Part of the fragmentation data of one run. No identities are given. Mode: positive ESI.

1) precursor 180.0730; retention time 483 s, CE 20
56.966 | 71; 57.071 | 4; 97.992 | 100; 116.002 | 37; 134.013 | 4; 139.018 | 4; 146.020 | 5; 155.975 | 29

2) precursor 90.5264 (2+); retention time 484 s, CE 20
50.456 | 15; 50.696 | 19; 55.474 | 15; 56.523 | 14; 56.559 | 20; 56.966 | 100; 57.083 | 14; 58.505 | 21; 64.226 | 15; 67.511 | 21; 67.819 | 16; 70.066 | 22; 72.081 | 45; 74.642 | 20; 76.516 | 29; 78.948 | 18; 79.018 | 65; 83.053 | 17; 87.004 | 43; 88.024 | 21; 113.964 | 30; 143.000 | 16; 152.210 | 16; 157.347 | 17; 166.626 | 16; 168.535 | 16

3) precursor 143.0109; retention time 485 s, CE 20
72.938 | 9; 90.948 | 5; 97.008 | 7; 113.964 | 30; 118.968 | 20; 119.988 | 5; 120.024 | 100; 131.974 | 13; 137.998 | 9

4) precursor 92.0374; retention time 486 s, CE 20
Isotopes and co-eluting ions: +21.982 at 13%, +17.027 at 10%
52.019 | 100

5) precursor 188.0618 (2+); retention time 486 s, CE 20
57.071 | 100; 68.289 | 5; 75.320 | 5; 88.022 | 10; 97.827 | 5; 105.935 | 11; 117.849 | 5; 119.975 | 9; 123.611 | 5; 128.951 | 16; 135.945 | 7; 137.015 | 13; 146.020 | 22; 146.935 | 10; 162.543 | 10; 163.941 | 29; 163.965 | 5; 164.946 | 19; 165.046 | 60; 165.547 | 7; 174.051 | 97; 174.552 | 7; 176.554 | 12; 181.951 | 31; 182.043 | 5; 183.036 | 6; 183.056 | 9; 185.560 | 13; 213.984 | 9; 221.582 | 30; 231.995 | 81; 250.005 | 92; 255.011 | 69; 268.016 | 6; 273.022 | 40; 312.058 | 5

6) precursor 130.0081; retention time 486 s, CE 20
78.998 | 17; 88.953 | 7; 97.008 | 100; 120.024 | 39; 130.008 | 6

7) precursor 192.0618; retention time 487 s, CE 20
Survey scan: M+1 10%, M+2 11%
56.088 | 6; 77.080 | 5; 80.949 | 11; 94.863 | 5; 105.963 | 23; 110.009 | 11; 128.019 | 100; 133.065 | 11; 141.959 | 10; 146.030 | 20; 149.940 | 13; 149.953 | 10; 151.035 | 16; 158.961 | 10; 167.963 | 11; 167.977 | 8; 168.940 | 22

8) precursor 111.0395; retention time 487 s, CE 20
77.999 | 7; 87.005 | 100; 88.005 | 11; 96.010 | 21; 97.010 | 10

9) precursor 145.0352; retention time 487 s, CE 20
62.930 | 7; 103.956 | 6; 121.966 | 100; 122.019 | 13

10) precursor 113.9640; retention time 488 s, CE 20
71.941 | 5; 72.938 | 100; 90.948 | 41; 96.081 | 5; 108.959 | 5; 113.964 | 25

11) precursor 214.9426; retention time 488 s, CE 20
57.071 | 6; 95.050 | 5; 141.000 | 68; 158.027 | 100; 159.031 | 5

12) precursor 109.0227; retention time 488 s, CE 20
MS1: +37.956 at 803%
58.952 | 6; 59.952 | 6; 63.000 | 8; 67.055 | 13; 80.027 | 10; 81.071 | 9; 85.007 | 35; 86.007 | 100; 94.013 | 9; 95.012 | 10

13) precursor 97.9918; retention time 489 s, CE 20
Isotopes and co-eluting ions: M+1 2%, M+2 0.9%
56.966 | 100

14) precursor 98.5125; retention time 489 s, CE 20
56.966 | 100

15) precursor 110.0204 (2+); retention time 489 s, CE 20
77.999 | 6; 86.007 | 7; 87.005 | 100; 96.010 | 21; 98.512 | 13; 113.964 | 23; 131.974 | 15; 219.192 | 4

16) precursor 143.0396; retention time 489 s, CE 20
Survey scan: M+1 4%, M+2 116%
56.943 | 5; 60.958 | 5; 72.938 | 9; 90.948 | 5; 97.008 | 9; 102.014 | 6; 113.964 | 28; 118.968 | 18; 119.988 | 8; 120.024 | 100; 131.974 | 12; 137.998 | 7; 143.040 | 6

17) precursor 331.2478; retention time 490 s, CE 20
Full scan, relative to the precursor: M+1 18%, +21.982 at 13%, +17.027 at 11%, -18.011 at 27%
55.033 | 8; 63.065 | 7; 79.041 | 7; 139.896 | 7; 202.096 | 7; 217.013 | 15; 217.026 | 100; 295.227 | 17; 326.032 | 20

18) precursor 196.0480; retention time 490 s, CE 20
57.071 | 24; 113.964 | 100; 125.964 | 9; 131.974 | 50; 136.048 | 7; 149.961 | 5; 154.967 | 7; 154.990 | 11; 172.977 | 18

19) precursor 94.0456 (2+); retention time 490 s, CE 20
71.030 | 100; 80.035 | 31; 82.538 | 17

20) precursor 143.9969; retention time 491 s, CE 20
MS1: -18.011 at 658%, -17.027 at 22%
58.948 | 5; 84.960 | 13; 88.076 | 6; 97.008 | 7; 101.950 | 6; 102.014 | 7; 119.988 | 8; 120.024 | 100; 137.998 | 6

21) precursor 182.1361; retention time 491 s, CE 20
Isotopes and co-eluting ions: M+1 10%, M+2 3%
56.966 | 4; 75.027 | 5; 93.037 | 14; 107.053 | 9; 111.968 | 6; 112.058 | 4; 116.972 | 5; 117.991 | 17; 121.068 | 43; 131.089 | 6; 136.001 | 17; 139.988 | 6; 140.089 | 6; 141.006 | 6; 149.099 | 100; 154.105 | 14; 157.973 | 4; 158.074 | 4; 158.100 | 9; 159.017 | 8; 172.115 | 10; 182.136 | 89

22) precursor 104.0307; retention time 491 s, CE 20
56.965 | 7; 58.066 | 86; 58.967 | 6; 60.082 | 8; 60.958 | 33; 60.970 | 6; 61.040 | 7; 62.930 | 100; 62.953 | 7; 63.000 | 6; 80.016 | 12; 81.015 | 37; 90.020 | 23; 97.008 | 18

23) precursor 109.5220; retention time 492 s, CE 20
86.007 | 27; 87.005 | 100; 95.012 | 6; 96.010 | 19

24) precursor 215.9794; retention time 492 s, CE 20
57.071 | 13; 58.074 | 5; 72.081 | 7; 95.050 | 5; 96.053 | 4; 132.890 | 8; 133.927 | 9; 141.000 | 54; 142.004 | 76; 142.996 | 40; 151.937 | 19; 158.027 | 76; 159.031 | 100; 160.023 | 62; 174.953 | 7

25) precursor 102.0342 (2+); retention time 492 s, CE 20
56.966 | 99; 58.505 | 7; 59.061 | 10; 60.958 | 5; 67.511 | 32; 70.013 | 17; 76.516 | 20; 79.018 | 100; 88.024 | 75; 90.526 | 8; 97.029 | 5; 99.532 | 7

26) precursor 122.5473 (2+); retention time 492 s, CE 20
53.830 | 6; 54.435 | 6; 55.832 | 7; 56.917 | 6; 58.394 | 7; 62.085 | 7; 62.824 | 7; 73.751 | 6; 75.666 | 7; 79.018 | 14; 82.014 | 30; 87.291 | 6; 87.712 | 8; 88.024 | 13; 100.025 | 100; 112.163 | 8; 118.035 | 33; 124.136 | 8; 140.525 | 7; 157.696 | 7; 168.850 | 7; 171.554 | 7; 185.719 | 8; 186.802 | 8; 194.539 | 7; 221.614 | 19; 221.628 | 23

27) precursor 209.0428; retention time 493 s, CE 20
57.071 | 22; 84.960 | 55; 102.971 | 9; 125.986 | 52; 143.997 | 62; 146.020 | 6; 149.060 | 4; 156.041 | 5; 162.008 | 9; 165.046 | 94; 167.013 | 7; 174.051 | 100; 184.969 | 6

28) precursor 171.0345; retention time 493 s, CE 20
72.045 | 8; 88.953 | 56; 89.071 | 27; 97.008 | 20; 106.963 | 10; 120.024 | 16; 128.951 | 89; 129.935 | 12; 129.979 | 7; 130.008 | 58; 141.001 | 13; 146.961 | 60; 146.982 | 6; 147.945 | 21; 147.990 | 7; 148.019 | 100

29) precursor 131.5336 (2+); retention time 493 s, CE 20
71.930 | 7; 72.372 | 4; 82.284 | 4; 89.941 | 18; 90.904 | 22; 97.008 | 21; 99.004 | 34; 107.951 | 15; 108.914 | 5; 122.019 | 100; 125.961 | 14; 148.977 | 14; 149.940 | 6; 150.014 | 20; 218.566 | 34

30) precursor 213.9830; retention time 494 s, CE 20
57.071 | 7; 141.000 | 66; 158.027 | 100

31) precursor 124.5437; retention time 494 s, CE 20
83.015 | 17; 100.025 | 25; 101.025 | 100; 101.029 | 20; 102.022 | 38; 119.036 | 64; 120.033 | 18

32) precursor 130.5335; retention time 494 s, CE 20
78.998 | 14; 88.953 | 6; 97.008 | 100; 120.024 | 37

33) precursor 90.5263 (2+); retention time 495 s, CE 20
54.638 | 14; 55.709 | 12; 56.966 | 100; 67.511 | 40; 72.081 | 28; 73.329 | 14; 76.516 | 24; 81.235 | 17; 82.698 | 17; 87.005 | 27; 88.024 | 19; 113.964 | 24; 152.668 | 16

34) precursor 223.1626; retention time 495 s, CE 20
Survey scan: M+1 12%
58.066 | 9; 62.049 | 4; 113.133 | 5; 119.049 | 10; 123.093 | 5; 149.099 | 7; 164.921 | 7; 178.123 | 26; 182.136 | 100; 199.997 | 39

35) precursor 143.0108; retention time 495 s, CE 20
56.943 | 8; 72.938 | 12; 90.948 | 6; 97.008 | 7; 102.013 | 5; 113.964 | 37; 118.968 | 26; 119.988 | 6; 120.024 | 100; 131.974 | 15; 137.998 | 9

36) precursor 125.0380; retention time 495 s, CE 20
61.965 | 7; 83.015 | 16; 84.012 | 20; 93.912 | 8; 100.025 | 15; 101.025 | 65; 102.022 | 100; 118.035 | 7; 119.036 | 32; 120.033 | 45; 125.038 | 8

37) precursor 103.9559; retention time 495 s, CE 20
56.965 | 8; 58.066 | 86; 58.962 | 12; 60.045 | 9; 60.081 | 10; 60.958 | 27; 62.930 | 100; 72.045 | 8; 77.079 | 6; 80.016 | 12; 81.015 | 28; 89.022 | 7; 90.020 | 18; 97.008 | 22

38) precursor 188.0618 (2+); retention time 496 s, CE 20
55.935 | 9; 57.071 | 100; 88.022 | 9; 90.562 | 6; 90.948 | 5; 104.649 | 5; 104.908 | 6; 105.935 | 10; 123.946 | 10; 128.951 | 15; 134.962 | 5; 137.014 | 11; 146.020 | 23; 146.935 | 5; 146.962 | 8; 149.015 | 5; 153.538 | 9; 156.040 | 6; 162.543 | 12; 163.940 | 43; 163.965 | 8; 164.947 | 7; 165.046 | 79; 174.051 | 97; 176.554 | 7; 181.951 | 29; 185.559 | 17; 213.985 | 9; 221.587 | 24; 231.995 | 73; 237.000 | 5; 250.006 | 89; 255.011 | 63; 273.022 | 47; 278.027 | 7; 336.332 | 5

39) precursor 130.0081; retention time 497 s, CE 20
78.998 | 14; 88.953 | 5; 97.008 | 100; 120.024 | 34; 130.008 | 7

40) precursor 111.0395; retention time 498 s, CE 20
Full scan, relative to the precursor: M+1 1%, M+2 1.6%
77.999 | 7; 87.005 | 100; 88.005 | 10; 96.010 | 18; 97.010 | 10

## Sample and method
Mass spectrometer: Thermo Q Exactive HF hybrid Orbitrap
This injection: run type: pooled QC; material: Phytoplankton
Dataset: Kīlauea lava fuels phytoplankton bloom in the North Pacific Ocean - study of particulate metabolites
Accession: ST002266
